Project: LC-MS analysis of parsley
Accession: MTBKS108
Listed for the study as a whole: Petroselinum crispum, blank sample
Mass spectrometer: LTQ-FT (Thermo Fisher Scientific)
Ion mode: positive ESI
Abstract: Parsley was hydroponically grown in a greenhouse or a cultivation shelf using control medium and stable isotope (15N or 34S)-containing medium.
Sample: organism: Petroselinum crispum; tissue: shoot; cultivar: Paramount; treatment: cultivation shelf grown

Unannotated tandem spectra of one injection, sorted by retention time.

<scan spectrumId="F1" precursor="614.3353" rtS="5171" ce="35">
<MZ>195.241 303.199 312.831 333.351 353.385 401.293 420.959 469.963 488.536 524.910 544.556 545.517 546.464 553.354 555.556 565.114 573.029 582.230 583.286 595.467 596.589 599.235</MZ>
<relInt>11 9 8 7 10 6 5 8 5 5 37 100 48 8 8 7 28 9 7 69 39 8</relInt>
</scan>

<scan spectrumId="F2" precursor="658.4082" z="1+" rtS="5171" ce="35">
<MZ>237.094 306.352 337.268 353.403 365.411 378.137 431.394 465.331 485.692 486.713 517.381 518.034 560.685 593.656 615.195 622.558 639.485 640.493 641.334</MZ>
<relInt>2 8 16 2 3 2 6 1 1 1 100 1 2 1 14 2 5 63 1</relInt>
</scan>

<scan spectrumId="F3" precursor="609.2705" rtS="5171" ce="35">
<MZ>477.389 478.400 491.493 492.473 505.316 519.296 531.476 532.383 535.588 536.394 537.469 548.478 549.552 550.384 551.381 552.441 572.645 573.344 591.338 592.465 594.342 595.531</MZ>
<relInt>6 2 2 2 1 3 4 3 2 13 13 7 23 100 40 2 2 3 48 12 3 1</relInt>
</scan>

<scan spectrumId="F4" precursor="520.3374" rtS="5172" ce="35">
<MZ>184.072 271.996 309.222 361.191 363.293 365.114 390.898 451.444 452.340 457.961 459.168 460.046 475.445 476.516 477.305 484.351 485.257 492.581 498.272 502.381 503.252 511.470</MZ>
<relInt>30 4 3 2 2 2 2 3 4 2 2 5 3 3 3 3 2 2 2 100 5 2</relInt>
</scan>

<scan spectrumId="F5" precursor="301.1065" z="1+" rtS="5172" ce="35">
<MZ>233.034</MZ>
<relInt>100</relInt>
</scan>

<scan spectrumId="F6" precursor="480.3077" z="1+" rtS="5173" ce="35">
<MZ>265.243 308.333 419.204 462.227</MZ>
<relInt>2 1 8 100</relInt>
</scan>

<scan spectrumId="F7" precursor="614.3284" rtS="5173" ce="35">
<MZ>295.171 377.380 381.455 395.267 401.220 430.979 463.654 479.331 540.299 544.368 545.409 546.346 554.424 555.367 568.305 570.712 572.950 578.546 581.435 595.549 596.588 597.449</MZ>
<relInt>10 7 7 8 10 12 10 8 10 18 100 36 7 11 11 9 11 8 11 43 31 9</relInt>
</scan>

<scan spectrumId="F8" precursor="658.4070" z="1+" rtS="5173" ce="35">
<MZ>237.221 306.291 335.278 337.377 396.416 431.445 459.917 508.098 517.407 560.723 608.230 612.055 615.400 639.850 640.635</MZ>
<relInt>2 7 1 22 1 6 1 1 100 2 1 1 11 8 51</relInt>
</scan>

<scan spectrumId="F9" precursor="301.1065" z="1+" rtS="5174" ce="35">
<MZ>233.025 286.061</MZ>
<relInt>100 1</relInt>
</scan>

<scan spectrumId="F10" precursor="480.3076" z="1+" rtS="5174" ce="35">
<MZ>339.347 419.267 462.291</MZ>
<relInt>78 8 100</relInt>
</scan>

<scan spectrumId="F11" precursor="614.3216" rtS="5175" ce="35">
<MZ>353.368 369.281 399.009 400.437 431.232 479.217 526.473 541.282 545.381 546.401 567.715 568.390 572.287 573.071 577.636 579.004 581.340 582.818 585.302 595.539 596.515 597.472</MZ>
<relInt>8 8 8 8 8 12 7 10 100 22 7 10 7 18 12 22 10 14 15 70 55 13</relInt>
</scan>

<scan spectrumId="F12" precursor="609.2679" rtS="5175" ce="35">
<MZ>477.307 478.421 479.481 491.468 492.416 506.153 519.549 531.477 535.359 536.347 537.388 538.262 548.386 549.414 550.377 551.357 563.319 573.340 590.498 591.454 592.439 594.279</MZ>
<relInt>9 3 2 4 1 3 3 3 4 15 8 1 4 17 100 29 3 2 2 39 13 3</relInt>
</scan>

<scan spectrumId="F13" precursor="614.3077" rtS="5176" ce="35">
<MZ>367.257 435.249 441.029 457.141 479.322 483.500 522.927 526.456 539.378 544.334 545.502 546.499 564.329 567.506 568.292 572.981 577.410 582.181 584.980 585.747 595.489 596.432</MZ>
<relInt>12 10 15 11 14 13 10 22 12 28 100 45 10 13 15 15 13 11 14 18 84 67</relInt>
</scan>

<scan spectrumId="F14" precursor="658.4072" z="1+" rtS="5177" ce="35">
<MZ>224.213 237.293 255.068 306.328 307.220 337.351 349.300 396.192 431.345 432.508 517.384 518.502 543.005 560.402 599.605 615.280 616.451 623.438 640.577 641.627</MZ>
<relInt>1 2 1 9 2 19 1 1 7 3 100 65 1 2 1 16 7 1 58 37</relInt>
</scan>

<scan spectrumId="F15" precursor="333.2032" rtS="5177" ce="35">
<MZ>144.920 167.039 195.166 197.206 214.993 237.293 241.011 269.273 275.150 277.048 279.250 287.197 291.143 297.296 299.139 301.286 302.002 304.246 305.331 315.138 318.288 324.210</MZ>
<relInt>6 6 33 16 11 5 7 11 9 6 5 77 6 10 9 6 33 6 20 100 9 8</relInt>
</scan>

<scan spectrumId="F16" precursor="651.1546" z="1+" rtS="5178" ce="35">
<MZ>271.081 313.242 337.335 351.231 367.133 373.274 399.236 400.225 403.216 433.121 475.270 491.397 492.370 493.393 501.134 519.151 565.230 590.339 607.121 632.497 633.492</MZ>
<relInt>100 1 1 1 1 3 1 1 3 5 4 3 9 2 1 59 6 1 2 5 4</relInt>
</scan>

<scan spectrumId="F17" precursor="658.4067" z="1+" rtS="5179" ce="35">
<MZ>237.171 255.151 306.299 307.381 335.117 337.311 338.389 361.222 365.345 378.225 431.274 432.417 517.402 518.509 560.548 561.550 579.366 615.285 616.360 640.563 641.495</MZ>
<relInt>1 1 13 3 2 19 7 1 2 1 4 3 100 52 2 3 1 14 6 50 37</relInt>
</scan>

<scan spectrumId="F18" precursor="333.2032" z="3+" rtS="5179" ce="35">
<MZ>173.006 177.166 195.106 197.054 203.051 211.123 249.229 259.100 261.249 269.172 273.128 277.182 287.211 289.155 290.402 291.204 297.341 302.095 304.266 305.241 314.567 315.201</MZ>
<relInt>9 7 55 19 10 6 8 8 9 16 16 8 100 18 7 10 9 22 11 28 28 67</relInt>
</scan>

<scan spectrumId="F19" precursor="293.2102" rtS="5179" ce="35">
<MZ>109.020 125.083 133.002 149.078 150.994 153.036 159.033 163.043 173.024 177.170 179.109 181.114 191.059 209.179 219.136 233.096 237.079 239.144 247.286 251.157 257.209 275.172</MZ>
<relInt>2 6 3 5 6 3 3 6 2 9 3 3 2 6 11 2 3 2 7 3 15 100</relInt>
</scan>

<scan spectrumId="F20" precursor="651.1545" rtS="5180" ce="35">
<MZ>271.092 313.057 373.227 403.192 433.166 475.209 491.450 492.383 493.535 501.089 519.247 561.126 565.189 615.382 632.601 633.447</MZ>
<relInt>100 2 4 2 5 3 4 8 2 2 65 1 6 1 4 3</relInt>
</scan>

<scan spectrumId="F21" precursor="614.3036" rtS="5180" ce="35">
<MZ>311.210 401.130 433.292 480.169 482.281 495.415 515.506 539.388 544.416 545.396 546.503 553.515 555.240 567.701 568.570 570.544 573.096 578.403 581.376 582.546 595.403 596.368</MZ>
<relInt>7 7 11 14 13 12 9 14 14 59 10 7 8 26 10 8 10 13 11 13 100 43</relInt>
</scan>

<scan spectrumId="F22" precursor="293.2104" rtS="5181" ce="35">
<MZ>124.911 133.095 149.080 151.002 159.059 163.124 177.026 179.201 181.051 187.195 201.110 209.177 219.233 229.250 233.112 237.075 239.264 247.281 249.036 251.189 257.143 275.192</MZ>
<relInt>6 2 5 3 3 2 6 2 3 2 2 6 13 5 4 2 3 6 2 2 15 100</relInt>
</scan>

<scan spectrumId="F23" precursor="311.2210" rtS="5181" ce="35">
<MZ>108.871 110.916 129.037 142.913 160.944 167.190 199.100 223.120 227.034 251.148 253.200 257.101 265.130 267.138 269.301 270.128 275.263 278.777 283.105 293.181 294.082 302.263</MZ>
<relInt>2 3 7 3 2 2 2 2 2 6 4 3 5 3 6 5 14 2 10 100 3 3</relInt>
</scan>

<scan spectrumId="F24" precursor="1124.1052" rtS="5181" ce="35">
<MZ>447.300 485.496 493.326 497.451 761.973 780.760 790.169 803.630 815.643 819.462 825.419 843.735 846.586 874.510 897.619 961.772 994.457 1024.814 1058.935 1064.527 1105.801 1115.542</MZ>
<relInt>42 21 45 21 54 40 66 40 39 23 54 35 36 31 21 21 93 44 80 71 100 62</relInt>
</scan>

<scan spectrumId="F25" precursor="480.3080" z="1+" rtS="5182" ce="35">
<MZ>161.033 253.225 317.320 323.255 331.325 337.381 339.346 340.302 351.204 394.144 407.295 419.213 420.218 421.298 422.829 435.372 437.288 445.348 449.369 462.236 463.262 464.165</MZ>
<relInt>2 2 10 2 5 2 47 61 13 2 4 6 12 3 3 7 4 3 3 38 100 4</relInt>
</scan>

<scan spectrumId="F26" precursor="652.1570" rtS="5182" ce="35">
<MZ>271.093 272.166 313.111 373.138 374.169 403.206 433.225 434.242 475.163 476.031 493.519 494.593 501.258 519.162 520.247 565.081 607.402 633.559 634.526</MZ>
<relInt>100 21 2 4 1 3 5 2 4 1 2 1 3 72 18 5 1 8 2</relInt>
</scan>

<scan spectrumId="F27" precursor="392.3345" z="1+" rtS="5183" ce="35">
<MZ>126.966 140.064 142.083 148.074 149.079 150.054 163.117 166.031 167.038 168.154 170.065 180.082 181.085 182.150 210.205 264.314 346.295 348.366 350.392 374.222 375.326 378.375</MZ>
<relInt>18 19 15 18 28 16 19 35 27 89 15 100 93 21 24 13 18 16 25 73 28 26</relInt>
</scan>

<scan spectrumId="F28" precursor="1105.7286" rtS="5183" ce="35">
<MZ>360.931 647.683 683.547 737.443 747.424 748.505 765.736 813.955 887.707 911.301 963.449 999.707 1069.603 1086.811 1087.667</MZ>
<relInt>39 20 15 29 19 14 15 45 11 26 85 14 31 79 100</relInt>
</scan>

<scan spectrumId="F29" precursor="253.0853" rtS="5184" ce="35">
<MZ>129.004 150.990 155.064 161.060 167.056 174.957 178.955 182.037 183.230 192.950 195.016 197.081 207.068 209.127 211.089 212.041 217.055 224.270 225.183 234.171 235.100 238.104</MZ>
<relInt>12 100 13 4 4 5 5 6 4 8 16 12 5 4 22 4 17 5 33 5 43 31</relInt>
</scan>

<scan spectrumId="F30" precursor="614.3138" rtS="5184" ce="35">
<MZ>293.102 325.159 399.475 431.191 462.256 472.399 478.174 479.279 483.538 545.439 546.547 553.318 554.506 567.849 572.478 577.401 578.355 579.336 581.317 585.667 595.378 596.395</MZ>
<relInt>10 10 10 14 11 10 14 29 10 41 17 23 12 19 15 10 11 22 17 10 100 41</relInt>
</scan>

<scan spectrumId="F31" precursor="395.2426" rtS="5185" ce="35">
<MZ>146.941 183.196 194.868 215.103 231.260 233.151 251.209 261.261 275.206 293.244 302.295 307.262 317.158 323.341 331.381 339.239 341.220 348.305 349.380 351.298 359.205 377.365</MZ>
<relInt>12 3 4 4 8 8 3 7 11 6 7 4 4 4 3 3 15 59 25 4 37 100</relInt>
</scan>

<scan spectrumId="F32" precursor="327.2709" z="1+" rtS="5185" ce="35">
<MZ>97.096 116.988 129.008 130.934 141.024 143.072 156.112 199.121 213.079 214.085 227.180 228.062 249.197 250.277 269.236 281.152 282.244 292.226 300.258 309.272 310.262 311.301</MZ>
<relInt>2 2 6 3 2 3 3 2 5 3 4 3 6 6 5 2 11 3 3 41 100 2</relInt>
</scan>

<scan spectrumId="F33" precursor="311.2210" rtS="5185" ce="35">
<MZ>129.084 142.989 157.060 165.098 187.200 194.996 197.101 207.242 211.188 225.219 237.221 239.161 251.254 253.128 255.230 265.178 268.897 270.081 275.204 283.063 293.201 302.099</MZ>
<relInt>5 6 4 3 3 3 3 4 3 4 7 3 7 8 3 5 6 5 18 7 100 3</relInt>
</scan>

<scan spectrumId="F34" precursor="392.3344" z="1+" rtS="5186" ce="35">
<MZ>116.124 120.925 142.096 148.120 149.080 163.091 168.127 180.165 181.138 182.151 204.078 210.213 306.307 346.163 350.286 350.921 358.204 374.301 375.121 378.420 382.903 390.473</MZ>
<relInt>12 12 16 13 30 21 93 100 80 29 13 33 11 15 19 12 16 43 30 17 13 12</relInt>
</scan>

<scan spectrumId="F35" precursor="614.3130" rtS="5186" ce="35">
<MZ>321.358 331.102 375.053 376.262 429.401 431.305 434.291 479.475 483.350 484.466 525.500 526.380 540.409 545.488 554.586 555.381 567.760 573.369 581.464 586.257 595.362 596.523</MZ>
<relInt>11 12 10 42 10 10 17 21 27 10 13 10 11 33 10 10 42 15 17 13 100 55</relInt>
</scan>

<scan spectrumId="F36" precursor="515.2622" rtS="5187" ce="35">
<MZ>326.823 342.970 350.368 353.293 358.689 363.155 381.386 383.373 385.317 399.360 441.355 442.918 455.365 459.289 469.367 471.297 479.208 483.312 496.390 497.436 500.414 506.136</MZ>
<relInt>4 5 5 5 5 6 7 6 100 4 7 5 5 8 7 8 5 5 7 45 5 4</relInt>
</scan>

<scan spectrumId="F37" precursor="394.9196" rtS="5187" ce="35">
<MZ>146.959 155.007 183.134 233.219 271.050 275.335 289.254 291.286 302.309 305.225 334.706 335.348 337.320 339.207 341.193 348.286 349.245 350.344 351.270 359.358 366.247 377.315</MZ>
<relInt>8 3 5 5 3 5 4 4 8 3 5 4 3 3 6 100 18 3 8 14 5 55</relInt>
</scan>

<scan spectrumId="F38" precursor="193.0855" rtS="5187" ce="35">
<MZ>133.052 160.998 175.101</MZ>
<relInt>2 100 1</relInt>
</scan>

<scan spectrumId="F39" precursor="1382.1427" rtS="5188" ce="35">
<MZ>717.558 745.443 1007.484 1135.828 1337.227 1338.051 1364.196 1365.040</MZ>
<relInt>44 24 100 20 33 30 67 90</relInt>
</scan>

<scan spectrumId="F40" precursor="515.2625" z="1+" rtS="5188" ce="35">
<MZ>190.929 279.262 308.291 313.184 315.348 333.313 365.238 383.453 384.747 385.351 398.820 419.278 429.028 441.379 455.168 471.213 479.495 486.368 496.844 497.456 498.347 500.460</MZ>
<relInt>5 4 3 8 5 5 10 4 46 100 4 3 4 7 5 5 11 4 7 32 4 5</relInt>
</scan>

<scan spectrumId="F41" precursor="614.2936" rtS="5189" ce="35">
<MZ>293.110 331.245 347.372 365.057 376.225 389.406 393.439 429.355 469.307 479.154 521.509 523.833 537.584 542.667 546.575 553.490 568.177 579.701 581.502 582.497 595.408 596.444</MZ>
<relInt>19 26 18 18 47 24 16 15 18 24 20 16 15 16 15 47 38 17 15 27 100 89</relInt>
</scan>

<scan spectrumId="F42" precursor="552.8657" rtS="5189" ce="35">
<MZ>304.303 309.112 335.223 341.414 347.211 351.113 361.096 370.316 387.028 419.425 437.315 442.441 449.377 467.161 478.704 496.079 505.976 509.442 517.448 521.418 534.375 535.389</MZ>
<relInt>28 37 33 26 25 28 69 19 20 19 37 22 22 30 26 39 23 45 28 20 100 66</relInt>
</scan>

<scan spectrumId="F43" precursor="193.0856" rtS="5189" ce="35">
<MZ>133.052 161.041 165.015</MZ>
<relInt>3 100 1</relInt>
</scan>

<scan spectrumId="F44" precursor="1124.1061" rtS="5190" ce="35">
<MZ>422.492 497.482 555.715 571.276 649.760 665.153 683.501 778.512 833.289 845.500 870.673 891.380 935.251 942.080 976.525 989.806 994.611 1004.010 1063.951 1077.687 1088.522 1105.534</MZ>
<relInt>57 21 31 38 25 24 15 29 100 15 34 31 65 24 13 32 31 45 20 24 21 28</relInt>
</scan>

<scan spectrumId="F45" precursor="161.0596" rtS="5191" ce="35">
<MZ>105.013 114.963 132.983 143.025</MZ>
<relInt>17 8 100 4</relInt>
</scan>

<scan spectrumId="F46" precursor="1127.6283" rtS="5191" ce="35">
<MZ>353.269 496.544 585.256 624.654 666.810 671.212 673.380 762.628 831.320 845.721 859.756 901.230 913.749 1040.552 1042.867 1044.846 1054.345 1090.398 1108.700 1109.874</MZ>
<relInt>34 22 10 81 12 53 61 26 40 20 41 55 44 10 17 37 58 38 60 100</relInt>
</scan>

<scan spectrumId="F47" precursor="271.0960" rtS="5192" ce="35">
<MZ>202.995 253.298</MZ>
<relInt>100 1</relInt>
</scan>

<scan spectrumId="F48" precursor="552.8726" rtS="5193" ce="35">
<MZ>181.142 207.088 330.260 342.273 357.292 361.194 367.365 395.654 421.265 422.780 439.829 493.385 506.175 507.453 508.684 510.195 517.326 521.198 525.416 529.692 534.248 535.441</MZ>
<relInt>19 20 16 21 18 51 15 21 30 18 16 39 22 40 18 13 24 14 15 13 73 100</relInt>
</scan>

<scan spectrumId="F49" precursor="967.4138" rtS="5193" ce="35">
<MZ>390.100 523.157 527.462 568.823 657.551 715.492 768.683 774.363 802.791 804.326 809.681 829.839 850.277 887.392 898.489 903.468 910.082 928.721 931.659 934.906 948.562 949.654</MZ>
<relInt>15 13 12 15 11 16 11 19 18 18 13 15 18 16 17 18 13 12 14 16 100 20</relInt>
</scan>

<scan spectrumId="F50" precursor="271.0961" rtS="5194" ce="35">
<MZ>203.000</MZ>
<relInt>100</relInt>
</scan>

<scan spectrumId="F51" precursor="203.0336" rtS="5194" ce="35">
<MZ>118.913 130.989 146.957 158.993 161.098 174.100 175.055 185.126</MZ>
<relInt>1 19 38 100 3 1 36 1</relInt>
</scan>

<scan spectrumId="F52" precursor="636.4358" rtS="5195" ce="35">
<MZ>247.096 255.234 259.207 264.249 286.231 287.255 367.412 397.286 419.428 490.382 500.153 501.218 508.368 520.362 521.561 549.639 561.603 590.086 600.151 600.811 617.914 618.629</MZ>
<relInt>13 12 14 13 17 15 15 14 18 25 14 22 13 16 16 17 12 18 80 15 100 58</relInt>
</scan>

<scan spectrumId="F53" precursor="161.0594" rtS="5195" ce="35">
<MZ>104.989 115.025 132.983 142.961</MZ>
<relInt>18 8 100 4</relInt>
</scan>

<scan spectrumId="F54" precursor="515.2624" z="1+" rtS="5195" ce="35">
<MZ>177.227 253.044 313.108 325.178 344.336 381.435 385.100 386.301 417.275 424.707 425.419 437.382 443.387 455.349 458.224 474.487 475.318 480.532 497.424 498.386 499.290 500.734</MZ>
<relInt>8 8 19 18 11 13 59 100 8 12 16 14 8 11 11 17 12 21 60 72 12 9</relInt>
</scan>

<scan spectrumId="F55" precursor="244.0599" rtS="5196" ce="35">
<MZ>131.035 148.165 156.048 159.086 161.176 172.207 173.205 173.854 178.107 183.188 186.072 198.023 200.195 201.040 202.142 202.896 211.820 215.038 216.168 226.086 227.083 229.137</MZ>
<relInt>11 7 6 7 12 6 28 4 6 9 7 18 14 6 7 20 8 24 47 100 11 22</relInt>
</scan>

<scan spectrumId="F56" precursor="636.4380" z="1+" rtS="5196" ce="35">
<MZ>221.181 225.163 233.231 239.222 246.303 261.199 432.375 447.169 454.204 457.409 490.287 508.521 575.326 582.306 589.835 592.279 599.139 600.141 600.741 617.559 618.577 619.516</MZ>
<relInt>12 28 20 12 11 12 15 12 11 12 19 27 22 29 15 12 14 45 27 48 100 11</relInt>
</scan>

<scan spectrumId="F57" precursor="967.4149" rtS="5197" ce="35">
<MZ>447.162 577.434 667.558 706.466 750.928 790.843 818.538 821.811 846.412 847.580 873.498 884.220 893.139 921.496 922.780 930.121 939.546 943.397 948.447 949.106 949.732 951.721</MZ>
<relInt>19 33 19 32 32 19 21 24 18 29 19 21 50 24 28 19 45 17 45 100 100 21</relInt>
</scan>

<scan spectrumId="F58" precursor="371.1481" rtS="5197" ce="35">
<MZ>169.061 219.032 229.192 287.135 297.103 303.121 335.397 338.985 352.284 353.386 355.118</MZ>
<relInt>2 2 1 10 1 100 1 2 6 14 11</relInt>
</scan>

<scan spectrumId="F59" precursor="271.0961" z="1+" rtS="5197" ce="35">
<MZ>203.035 204.027 254.132</MZ>
<relInt>49 100 3</relInt>
</scan>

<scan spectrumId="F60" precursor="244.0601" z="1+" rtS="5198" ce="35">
<MZ>136.025 146.062 158.179 158.967 160.989 171.133 173.193 174.168 176.065 187.085 187.989 198.183 200.096 201.177 202.145 202.928 208.260 209.073 225.174 226.198 229.199 232.127</MZ>
<relInt>11 11 7 5 11 10 27 24 7 26 13 9 9 15 9 13 6 6 34 100 17 10</relInt>
</scan>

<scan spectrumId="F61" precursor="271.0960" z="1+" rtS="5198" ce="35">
<MZ>203.012 203.999 250.944 254.196</MZ>
<relInt>47 100 1 1</relInt>
</scan>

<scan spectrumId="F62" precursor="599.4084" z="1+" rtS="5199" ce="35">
<MZ>203.178 207.098 221.077 233.107 247.211 281.294 287.311 299.140 355.370 359.316 391.274 401.048 415.383 427.190 463.377 464.383 507.374 525.635 539.479 563.378 580.545 581.480</MZ>
<relInt>10 11 55 10 9 12 9 13 10 19 14 18 9 14 17 12 80 9 11 32 28 100</relInt>
</scan>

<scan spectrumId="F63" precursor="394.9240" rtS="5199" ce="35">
<MZ>147.048 154.931 201.131 209.048 231.087 271.108 302.328 303.333 307.020 325.045 326.240 327.284 335.334 337.283 348.354 349.420 359.297 360.180 367.246 376.326 377.271 386.100</MZ>
<relInt>14 4 6 5 5 6 8 6 5 12 7 5 6 9 100 25 9 5 7 33 46 6</relInt>
</scan>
